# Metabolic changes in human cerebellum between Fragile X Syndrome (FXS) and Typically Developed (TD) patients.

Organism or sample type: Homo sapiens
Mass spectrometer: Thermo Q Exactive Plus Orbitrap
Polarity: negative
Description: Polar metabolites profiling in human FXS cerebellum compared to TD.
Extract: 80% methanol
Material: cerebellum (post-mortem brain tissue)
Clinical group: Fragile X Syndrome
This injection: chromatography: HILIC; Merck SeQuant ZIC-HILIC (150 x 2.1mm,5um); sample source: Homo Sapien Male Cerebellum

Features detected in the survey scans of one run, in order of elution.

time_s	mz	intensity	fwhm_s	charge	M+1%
493	347.051	4.5e4	12	-	-
493	349.046	2.4e4	8	-	-
494	244.987	1.5e5	10	-	-
494	115.920	1.3e5	16	-	-
494	319.078	4.8e4	11	1	11
494	201.965	3.8e4	16	-	-
494	132.922	3.1e4	13	-	-
494	369.033	2.7e4	9	-	-
494	187.905	2.6e4	7	-	-
494	493.121	2.5e4	9	1	51
494	197.154	1.7e4	10	-	-
494	170.081	1.7e4	9	-	-
495	120.065	1.3e5	42	-	-
495	128.034	1.3e5	7	-	-
495	99.925	1.3e5	118	-	-
495	218.992	6.4e4	17	-	-
495	111.008	5.0e4	23	-	-
495	337.089	4.5e4	12	-	-
495	146.058	4.0e4	12	-	-
495	460.110	2.7e4	10	-	-
495	132.899	2.6e4	14	-	-
495	281.997	2.1e4	7	-	-
495	224.959	2.0e4	9	-	-
495	82.960	1.7e4	7	-	-
495	335.096	9.3e4	14	-	-
495	308.033	4.2e4	13	1	11
495	314.041	3.0e4	15	-	-
495	455.030	1.6e4	10	-	-
497	142.998	6.6e4	15	-	-
497	173.008	6.0e4	15	-	-
497	191.019	4.6e4	30	-	-
497	472.066	3.8e4	10	1	37
497	147.029	3.4e4	9	-	-
497	112.987	3.2e4	12	-	-
497	662.103	2.6e4	13	-	-
497	145.065	2.6e4	10	-	-
497	125.035	2.5e4	28	-	-
497	199.932	2.5e4	10	-	-
497	347.978	2.2e4	13	-	-
497	276.948	2.2e4	9	-	-
497	253.031	2.2e4	12	-	-
497	330.015	2.0e4	12	-	-
497	482.092	1.6e4	13	-	-
497	619.063	1.6e4	9	-	-
497	249.022	1.3e5	8	-	-
497	325.996	4.6e4	12	-	-
498	129.018	1.3e5	15	-	-
498	256.940	1.2e5	9	-	-
498	143.070	1.2e5	39	-	-
498	174.016	1.2e5	10	1	20
498	236.005	1.2e5	13	-	-
498	316.035	1.2e5	9	1	12
498	115.003	1.2e5	12	-	-
498	286.978	8.8e4	9	-	-
498	218.067	7.9e4	13	-	-
498	190.035	6.4e4	12	-	-
498	79.956	5.2e4	12	-	-
498	125.006	5.2e4	10	-	-
498	99.007	4.8e4	22	-	-
498	205.922	4.7e4	12	-	-
498	451.011	4.1e4	10	-	-
498	322.022	3.6e4	8	-	-
498	335.943	3.6e4	10	-	-
498	308.956	3.6e4	10	-	-
498	439.056	3.5e4	9	-	-
498	229.044	3.3e4	10	-	-
498	224.932	3.2e4	8	-	-
498	418.001	3.0e4	8	-	-
498	135.029	2.8e4	7	-	-
498	453.007	2.4e4	7	-	-
498	220.987	2.4e4	10	-	-
498	83.013	2.4e4	30	-	-
498	125.004	2.3e4	12	-	-
498	171.946	2.2e4	9	-	-
498	540.055	1.9e4	16	-	-
498	343.076	1.7e4	10	-	-
498	150.001	1.7e4	6	-	-
498	367.052	1.6e4	6	-	-
498	304.932	1.6e4	10	-	-
498	275.950	9.0e4	10	1	23
498	255.932	4.1e4	13	1	28
498	351.057	3.2e4	7	-	-
498	429.957	2.7e4	9	-	-
498	474.061	1.7e4	12	1	33
500	273.943	1.5e5	13	-	-
500	291.953	1.3e5	12	-	-
500	87.007	1.1e5	39	-	-
500	272.935	6.3e4	13	-	-
500	238.020	5.7e4	10	-	-
500	272.956	4.7e4	10	-	-
500	226.996	4.7e4	13	-	-
500	197.937	4.4e4	16	-	-
500	298.024	3.3e4	9	-	-
500	370.930	2.9e4	9	-	-
500	310.997	1.8e4	10	-	-
500	466.124	1.0e5	10	1	20
501	163.999	7.9e4	15	-	-
501	147.028	3.2e4	4	-	-
501	94.029	2.0e4	41	-	-
501	279.899	1.9e4	15	-	-
